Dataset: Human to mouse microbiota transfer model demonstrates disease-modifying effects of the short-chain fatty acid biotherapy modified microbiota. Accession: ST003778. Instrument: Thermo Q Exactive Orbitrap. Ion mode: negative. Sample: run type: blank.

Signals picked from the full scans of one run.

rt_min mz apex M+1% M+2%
7.28 119.0613 5.1e4 - -
7.28 485.8476 4.4e4 - -
7.28 158.9441 4.2e4 - -
7.28 147.0302 3.8e4 - -
7.29 246.8974 8.4e4 - -
7.34 294.1347 4.0e4 - -
7.36 250.1444 9.6e4 - -
7.37 207.9449 9.6e4 - -
7.37 222.1580 8.0e4 - -
7.41 100.0403 4.7e4 - -
7.41 269.2121 4.6e4 - -
7.41 200.1736 4.5e4 - -
7.41 190.9435 3.9e4 - -
7.41 162.0782 3.7e4 - -
7.41 372.8772 3.6e4 - -
7.42 292.1916 1.3e5 - -
7.42 190.0509 4.7e4 - -
7.42 198.9543 4.2e4 - -
7.44 309.1716 1.0e5 - -
7.44 325.1554 6.0e4 - -
7.44 260.9285 4.5e4 - -
7.44 138.9875 4.0e4 - -
7.45 265.1475 1.4e5 - -
7.45 295.1816 6.3e4 - -
7.45 299.2592 6.0e4 - -
7.45 273.9168 5.9e4 - -
7.45 213.1860 4.5e4 - -
7.47 286.8904 6.1e4 - -
7.47 213.0555 4.3e4 - -
7.48 219.1138 4.9e4 - -
7.48 119.0500 4.8e4 - -
7.48 248.0798 3.6e4 - -
7.52 381.2031 1.7e5 - -
7.52 150.0018 9.1e4 - -
7.52 327.1812 8.5e4 - -
7.52 277.1811 6.3e4 - -
7.52 158.1266 3.7e4 - -
7.53 135.9708 1.4e5 - -
7.53 141.0920 6.5e4 - -
7.53 236.1281 6.4e4 - -
